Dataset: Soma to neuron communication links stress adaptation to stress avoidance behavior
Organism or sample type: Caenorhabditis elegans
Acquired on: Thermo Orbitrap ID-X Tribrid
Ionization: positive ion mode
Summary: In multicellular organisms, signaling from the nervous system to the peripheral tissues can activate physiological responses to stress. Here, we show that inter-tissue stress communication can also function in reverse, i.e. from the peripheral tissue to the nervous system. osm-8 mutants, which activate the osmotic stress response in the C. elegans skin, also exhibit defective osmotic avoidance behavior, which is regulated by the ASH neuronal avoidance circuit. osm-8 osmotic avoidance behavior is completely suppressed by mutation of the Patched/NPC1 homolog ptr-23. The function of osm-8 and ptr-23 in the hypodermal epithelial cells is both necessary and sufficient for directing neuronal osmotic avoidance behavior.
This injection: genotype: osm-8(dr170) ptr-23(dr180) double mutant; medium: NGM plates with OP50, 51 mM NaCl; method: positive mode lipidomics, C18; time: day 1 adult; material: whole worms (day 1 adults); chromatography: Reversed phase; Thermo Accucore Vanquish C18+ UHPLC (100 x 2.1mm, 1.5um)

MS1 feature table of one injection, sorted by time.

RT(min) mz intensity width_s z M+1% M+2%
20.98 575.5030 4.9e5 6 1 53 -
20.98 1022.9085 2.7e5 17 - - -
21.03 866.8090 1.1e6 9 - - -
21.03 879.7400 7.1e5 9 1 71 -
21.06 274.2740 2.6e5 350 - - -
21.06 589.5189 2.1e5 21 - - -
21.08 893.7561 4.0e5 11 - - -
21.11 895.8506 8.0e5 9 - - -
21.11 1010.9098 7.5e5 9 1 65 -
21.11 867.7407 6.7e5 5 - - -
21.11 329.2468 1.7e5 30 - - -
21.13 968.8629 7.9e5 6 - - -
21.13 909.8655 6.8e5 17 1 39 -
21.13 967.8511 5.4e5 8 - - -
21.13 1024.9255 4.7e5 6 1 71 -
21.16 881.7539 4.4e5 14 - - -
21.16 600.4681 3.8e5 336 - - -
21.19 894.7598 2.5e5 9 - - -
21.21 736.7176 1.3e6 8 - - -
21.21 952.8561 6.9e5 9 1 61 -
21.21 907.7714 4.5e5 9 1 80 -
21.24 896.8047 3.7e5 14 - - -
21.26 1012.9262 1.5e6 8 1 83 -
21.29 923.8829 9.7e5 9 1 37 -
21.29 966.8473 7.1e5 8 - - -
21.29 570.4575 6.5e5 399 - - -
21.29 1026.9418 5.8e5 14 1 73 -
21.29 916.7718 5.5e5 9 1 49 -
21.29 895.7715 5.1e5 8 - - -
21.29 910.8218 3.5e5 8 1 63 -
21.29 884.8053 3.1e5 8 - - -
21.31 968.8637 8.8e5 14 1 75 -
21.31 937.8948 6.8e5 21 1 45 -
21.31 897.8089 2.1e5 8 - - -
21.34 980.8611 5.7e5 6 1 67 -
21.34 846.7901 4.8e5 8 1 72 -
21.34 921.7874 3.5e5 11 1 57 -
21.34 909.7865 3.4e5 12 - - -
21.34 672.5257 2.1e5 230 - - -
21.36 872.8066 1.4e6 8 1 70 -
21.36 898.8219 8.4e5 8 1 61 -
21.36 468.3894 3.6e5 309 - - -
21.36 1039.9432 1.6e5 6 - - -
21.39 886.8221 1.3e6 9 1 62 -
21.39 482.4050 6.6e5 317 - - -
21.39 540.4470 5.0e5 109 - - -
21.39 935.8031 4.4e5 6 - - -
21.39 980.8881 4.3e5 8 1 49 -
21.39 1040.9568 4.2e5 9 1 61 -
21.39 644.4943 3.2e5 313 1 34 -
21.39 628.4993 3.1e5 319 1 32 -
21.39 834.7905 3.1e5 9 1 82 -
21.39 702.5360 2.6e5 385 - - -
21.41 971.8808 1.9e6 14 - - -
21.41 978.9327 1.1e6 14 1 21 -
21.41 848.8063 1.1e6 6 1 54 -
21.41 982.8790 6.1e5 14 1 77 -
21.41 912.8378 4.2e5 9 1 92 -
21.41 925.8410 2.3e5 8 - - -
21.41 924.8373 1.9e5 14 - - -
21.41 746.5624 1.7e5 230 - - -
21.44 951.9106 5.1e5 15 1 38 -
21.44 658.5099 4.3e5 381 1 41 -
21.44 339.1922 1.8e5 17 - - -
21.44 266.2438 1.7e5 27 - - -
21.46 860.8063 1.7e6 8 1 55 -
21.46 836.8053 4.8e5 8 1 64 -
21.46 994.8795 3.7e5 9 1 79 -
21.49 958.9148 1.1e6 8 1 65 -
21.49 882.8392 4.4e5 11 1 21 -
21.49 923.8015 1.7e5 12 1 83 -
21.52 900.8377 1.9e6 8 1 69 -
21.52 1028.9574 1.7e6 12 1 80 -
21.52 914.8529 1.2e6 9 1 67 -
21.52 850.8217 7.5e5 9 1 62 17
21.52 972.9307 7.0e5 8 1 60 -
21.52 556.4419 4.4e5 182 1 34 -
21.52 496.4207 4.1e5 323 - - -
21.52 926.8531 3.7e5 9 1 83 -
21.52 589.5186 3.4e5 6 - - -
21.52 424.3632 2.9e5 53 - - -
21.52 1008.8936 1.7e5 11 - - -
21.54 984.8951 1.7e6 6 1 68 -
21.54 1042.9729 7.8e5 9 1 77 -
21.54 928.8687 7.4e5 14 1 68 -
21.54 614.4837 4.9e5 405 - - -
21.54 996.8949 4.7e5 9 1 67 -
21.54 438.3788 4.2e5 176 - - -
21.54 765.5774 3.7e5 57 - - -
21.54 1010.9109 2.2e5 14 1 54 -
21.54 571.4609 2.2e5 310 - - -
21.54 911.8039 2.1e5 5 1 77 26
21.54 663.4533 1.9e5 313 - - -
21.54 932.8023 1.7e5 14 - - -
21.54 940.8693 1.6e5 9 1 69 -
21.57 526.4312 6.8e5 406 1 34 8
21.57 937.8191 3.1e5 8 1 71 -
21.57 577.5554 2.6e5 6 1 35 -
21.57 881.7943 2.5e5 5 - - -
21.59 479.3924 1.8e6 194 1 19 3
21.59 960.9305 1.6e6 8 1 70 -
21.59 895.8512 1.3e6 8 1 26 -
21.62 1030.9731 1.9e6 9 1 76 31
21.62 764.5740 6.2e5 123 - - -
21.62 951.8351 3.9e5 8 1 75 -
21.62 1022.9102 1.9e5 9 1 79 -
21.64 864.8375 1.7e6 6 1 61 -
21.64 998.9104 7.6e5 14 1 76 -
21.64 1036.9258 3.2e5 6 1 62 -
21.64 257.1682 3.0e5 301 1 15 -
21.64 385.3464 2.5e5 311 - - -
21.64 1056.9879 2.1e5 11 1 87 -
21.64 483.4085 1.8e5 184 - - -
21.64 925.8198 1.7e5 9 1 70 26
21.67 930.8843 1.5e6 9 1 66 -
21.67 1005.9603 1.0e6 14 1 27 8
21.67 512.4156 4.3e5 310 - - -
21.67 460.3632 4.2e5 301 - - -
21.67 584.4731 3.4e5 310 - - -
21.67 986.9464 3.2e5 14 1 67 -
21.67 942.8843 3.0e5 15 1 85 -
21.69 392.2875 1.6e6 301 1 15 -
21.69 1019.9759 5.9e5 11 1 37 9
21.69 1012.9262 3.5e5 9 1 89 -
21.69 939.8351 2.5e5 6 1 57 25
21.69 880.8602 2.1e5 9 - - -
21.69 615.4871 2.0e5 336 - - -
21.69 1024.9254 1.7e5 14 1 60 -
21.72 974.9455 5.4e5 6 1 73 23
21.72 464.3733 5.0e5 290 1 32 -
21.72 263.2693 2.7e5 308 1 18 -
21.72 877.8051 2.7e5 33 - - -
21.72 965.8510 2.4e5 11 1 88 -
21.72 284.2947 2.4e5 300 - - -
21.72 383.3308 1.8e5 328 - - -
21.74 932.8994 1.6e6 6 1 63 20
21.74 988.9614 3.3e5 6 1 77 -
21.77 1000.9264 1.6e6 9 1 79 -
21.77 1044.9888 9.3e5 12 1 75 -
21.77 1033.9918 2.3e5 14 - - -
21.77 834.8276 1.7e5 5 - - -
21.79 279.1590 8.2e5 297 1 18 -
21.79 1059.0047 4.6e5 11 1 77 -
21.79 979.8662 3.0e5 8 1 69 21
21.82 892.8688 9.4e5 6 1 66 22
21.82 256.2635 4.1e5 301 - - -
21.82 920.8958 3.1e5 8 1 58 -
21.82 1026.9421 2.3e5 15 1 69 -
21.82 946.9130 2.0e5 11 1 76 -
21.84 1263.1869 1.2e6 6 1 103 49
21.84 991.9453 8.3e5 18 - - -
21.84 1014.9422 8.3e5 9 1 87 -
21.84 1040.9574 2.2e5 8 1 74 -
21.84 967.8667 1.6e5 8 1 85 -
21.87 1213.0813 1.7e5 5 1 99 51
21.90 993.8822 1.7e5 11 1 75 -
21.90 1209.0943 1.7e5 9 1 81 44
21.92 288.2533 7.5e5 299 - - -
21.95 1028.9577 6.3e5 17 1 80 -
21.95 1239.0986 3.9e5 6 1 97 49
21.95 1073.0209 2.4e5 12 1 75 -
21.95 1007.8978 1.8e5 8 1 78 -
21.97 1253.1145 2.3e5 6 1 105 48
21.97 1087.0364 1.7e5 9 1 89 -
22.00 1042.9734 6.1e5 6 1 77 -
22.02 1057.9909 1.6e5 17 - - -
22.05 1331.2498 2.7e5 6 1 106 67
22.07 1005.9613 6.6e5 8 1 40 -
22.11 1267.1300 1.7e5 5 1 80 38
22.14 1030.9735 1.7e6 5 1 76 -
22.14 1059.0047 5.3e5 7 1 79 -
22.14 1056.9890 1.8e5 20 - - -
22.17 1044.9891 1.2e6 5 1 76 31
22.17 1073.0214 3.3e5 6 1 76 33
22.18 1071.0052 2.1e5 6 1 87 -
22.21 1019.9761 3.1e5 20 1 38 -
22.22 1163.0526 1.8e5 6 1 72 33
22.25 1033.9927 3.1e5 5 1 41 11
22.25 1061.0140 1.8e5 17 1 60 23
22.33 1087.0366 1.6e5 7 1 76 -
22.37 1073.0209 3.3e5 5 1 84 37
22.44 1191.0838 3.1e5 5 1 82 40
22.68 1219.1154 2.3e5 6 1 89 41
25.69 310.2352 1.9e5 216 - - -
25.77 449.3373 5.6e5 176 - - -
25.91 450.3576 1.9e5 283 - - -
26.05 450.3410 1.7e5 167 - - -
26.08 413.2661 1.5e6 210 1 27 -
26.34 281.9521 2.9e5 6 - - -
26.37 433.0044 1.9e6 5 1 11 -
26.37 515.0075 1.2e6 5 - - -
26.37 351.0014 1.1e6 7 - - -
26.37 362.9573 4.7e5 7 - - -
26.37 271.9729 3.4e5 8 - - -
26.37 344.9845 2.9e5 5 - - -
26.37 363.9550 2.5e5 6 - - -
26.37 284.9723 2.5e5 7 - - -
26.37 262.9815 2.0e5 8 - - -
26.37 364.9526 1.9e5 7 - - -
26.39 280.9542 5.4e5 7 - - -
26.39 556.9957 3.6e5 6 - - -
26.39 638.9989 2.8e5 5 - - -
26.39 296.2080 2.7e5 6 - - -
26.39 282.9497 2.4e5 7 - - -
26.39 267.1200 1.8e5 34 - - -
26.39 444.9603 1.6e5 7 - - -
26.54 271.1150 1.7e5 31 - - -
